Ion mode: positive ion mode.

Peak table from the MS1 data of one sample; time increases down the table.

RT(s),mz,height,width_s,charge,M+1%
919,229.136,4.4e1,8,-,-
919,859.434,3.8e1,5,-,-
919,853.466,3.2e1,3,-,-
919,646.373,2.9e1,10,-,-
919,759.558,2.9e1,5,-,-
919,649.411,2.9e1,10,-,-
919,688.425,2.6e1,5,-,-
919,117.960,4.8e1,10,-,-
919,800.496,4.1e1,4,-,-
919,715.183,3.6e1,3,-,-
920,672.408,6.3e1,4,-,-
920,472.251,6.0e1,5,1,40
920,608.275,5.3e1,6,-,-
920,695.415,3.7e1,4,-,-
920,186.980,2.6e1,13,-,-
920,766.502,2.5e1,6,-,-
920,660.423,5.9e1,11,-,-
920,270.272,3.3e1,7,-,-
920,139.986,3.2e1,16,-,-
920,517.375,2.9e1,4,-,-
920,611.291,2.7e1,4,-,-
920,101.966,2.6e1,13,-,-
920,671.382,2.5e1,3,-,-
920,831.464,2.4e1,4,-,-
921,665.375,9.7e1,4,-,-
921,606.291,4.6e1,9,-,-
921,855.460,2.3e1,3,-,-
921,739.413,7.0e1,5,-,-
921,808.463,4.2e1,8,-,-
921,146.980,3.1e1,13,-,-
921,190.956,3.1e1,6,-,-
921,738.494,2.6e1,3,-,-
921,728.477,2.4e1,5,-,-
922,796.577,8.5e1,6,-,-
922,721.395,6.1e1,7,-,-
922,689.398,5.0e1,7,-,-
922,759.419,3.1e1,8,-,-
922,761.432,2.7e1,6,-,-
922,102.091,2.4e1,5,-,-
922,815.473,6.1e1,3,-,-
922,745.452,5.2e1,14,-,-
922,715.202,3.8e1,4,-,-
922,223.986,2.7e1,12,-,-
922,792.483,2.7e1,5,-,-
922,759.571,2.5e1,5,-,-
923,801.457,5.8e1,6,-,-
923,736.471,5.1e1,7,-,-
923,754.500,4.4e1,5,-,-
923,732.546,2.5e1,9,-,-
923,177.052,5.9e1,33,-,-
923,432.250,3.2e1,12,-,-
923,719.392,3.1e1,10,-,-
923,702.447,3.0e1,9,-,-
923,927.232,2.8e1,8,1,57
924,583.428,9.9e1,9,1,52
924,262.248,5.7e1,16,-,-
924,282.272,5.5e1,39,-,-
924,753.481,4.5e1,11,-,-
924,810.524,3.7e1,5,-,-
924,599.397,3.7e1,9,-,-
924,830.532,2.8e1,5,-,-
924,170.094,2.6e1,8,-,-
924,696.439,2.5e1,5,-,-
924,692.396,2.4e1,6,-,-
925,758.565,6.4e1,11,-,-
925,689.404,5.4e1,4,-,-
925,802.451,2.9e1,8,-,-
925,145.954,2.9e1,12,-,-
925,450.268,2.8e1,10,-,-
925,609.577,2.4e1,5,-,-
925,226.176,6.0e1,4,-,-
925,666.384,3.0e1,5,-,-
925,688.413,2.9e1,6,-,-
925,857.430,2.9e1,7,-,-
925,146.976,2.6e1,4,-,-
926,244.186,7.9e1,7,-,-
926,755.446,4.1e1,3,-,-
926,647.389,2.6e1,5,-,-
926,791.493,6.1e1,7,-,-
926,472.248,5.7e1,6,-,-
926,804.533,5.0e1,7,-,-
926,432.258,3.5e1,8,-,-
926,193.155,2.8e1,6,-,-
926,684.199,2.4e1,6,-,-
927,449.261,9.2e1,6,-,-
927,716.498,4.6e1,3,-,-
927,757.434,4.0e1,5,-,-
927,815.473,3.8e1,3,-,-
927,717.360,3.0e1,4,-,-
927,734.444,2.4e1,3,-,-
927,772.495,2.3e1,5,-,-
927,591.472,4.9e1,5,-,-
928,226.179,5.3e1,3,-,-
928,606.282,4.6e1,5,-,-
928,737.468,3.9e1,10,-,-
928,229.137,4.8e1,10,-,-
928,190.954,2.7e1,3,-,-
929,712.435,6.5e1,8,-,-
929,701.417,5.6e1,4,-,-
929,494.320,3.2e1,10,-,-
930,140.989,3.3e1,4,-,-
930,284.907,2.5e1,5,-,-
931,756.531,8.2e1,4,-,-
931,804.537,5.6e1,27,-,-
931,715.191,3.7e1,7,-,-
931,664.387,2.9e1,5,-,-
931,531.389,2.8e1,4,-,-
931,781.475,7.3e1,4,-,-
931,182.962,5.4e1,4,-,-
931,184.985,3.7e1,6,-,-
932,780.539,6.2e1,10,-,-
932,805.524,3.9e1,10,-,-
932,101.008,3.5e1,18,-,-
932,245.880,3.0e1,6,-,-
932,182.187,2.3e1,11,-,-
932,667.387,7.3e1,7,1,34
932,797.593,4.7e1,5,-,-
932,696.429,4.6e1,5,-,-
932,764.450,3.2e1,7,-,-
932,708.422,3.0e1,8,-,-
933,599.408,9.9e1,4,-,-
933,791.480,6.9e1,9,-,-
933,335.252,5.4e1,7,-,-
933,937.579,2.5e1,14,-,-
933,742.484,8.3e1,5,-,-
933,616.404,6.6e1,4,-,-
933,748.455,6.2e1,11,-,-
933,763.437,5.0e1,13,-,-
933,399.247,4.6e1,6,-,-
933,451.276,4.5e1,8,-,-
933,632.390,3.6e1,2,-,-
933,517.372,3.0e1,3,-,-
933,666.396,2.7e1,2,-,-
934,317.206,9.8e1,7,-,-
934,181.119,7.9e1,7,-,-
934,741.437,7.9e1,14,-,-
934,663.367,7.7e1,5,1,42
934,776.509,7.2e1,22,-,-
934,758.549,7.2e1,4,-,-
934,335.256,7.2e1,8,-,-
934,616.391,6.5e1,6,-,-
934,435.281,6.2e1,6,-,-
934,650.409,4.9e1,5,-,-
934,316.195,4.4e1,6,-,-
934,797.435,3.6e1,3,-,-
934,315.187,3.4e1,8,-,-
934,754.498,3.3e1,4,-,-
934,853.452,3.2e1,8,-,-
934,683.388,3.1e1,4,1,52
934,405.222,3.1e1,5,-,-
934,659.393,2.9e1,5,-,-
934,887.471,2.4e1,5,-,-
934,702.444,7.6e1,10,-,-
934,689.407,6.4e1,6,-,-
934,634.403,6.0e1,4,-,-
934,631.395,4.1e1,7,-,-
934,961.573,3.4e1,23,1,74
934,585.433,3.1e1,7,-,-
934,465.349,3.0e1,4,-,-
934,417.231,2.8e1,3,-,-
934,343.221,2.7e1,3,-,-
934,724.439,2.6e1,3,-,-
934,545.418,2.6e1,3,-,-
934,635.394,2.5e1,4,-,-
934,318.204,2.5e1,4,-,-
934,382.233,2.4e1,5,-,-
935,701.396,6.5e1,4,-,-
935,472.245,4.7e1,9,-,-
935,859.431,4.1e1,10,-,-
935,415.243,3.0e1,4,-,-
935,452.284,2.7e1,5,-,-
935,599.402,9.9e1,5,-,-
935,649.402,7.6e1,7,-,-
935,487.213,6.2e1,4,-,-
935,665.390,5.9e1,5,-,-
935,591.483,4.6e1,7,-,-
935,857.434,3.6e1,11,-,-
935,805.539,3.4e1,5,-,-
935,684.191,2.5e1,5,-,-
936,715.466,6.4e1,15,-,-
936,797.579,5.3e1,4,-,-
936,696.443,4.2e1,3,-,-
936,622.266,4.1e1,3,-,-
936,474.306,3.8e1,6,-,-
936,695.394,3.3e1,9,-,-
936,467.272,2.9e1,7,-,-
936,738.503,2.3e1,5,-,-
936,672.410,8.1e1,13,-,-
936,449.260,8.0e1,16,1,40
936,692.413,4.4e1,4,-,-
936,381.236,4.3e1,6,-,-
936,708.424,3.7e1,4,-,-
936,382.245,3.2e1,3,-,-
936,732.432,3.1e1,4,-,-
937,672.418,6.3e1,6,-,-
937,697.392,5.0e1,5,-,-
937,583.401,2.8e1,4,-,-
937,904.468,2.7e1,8,-,-
937,711.383,4.8e1,17,-,-
937,808.561,4.5e1,7,-,-
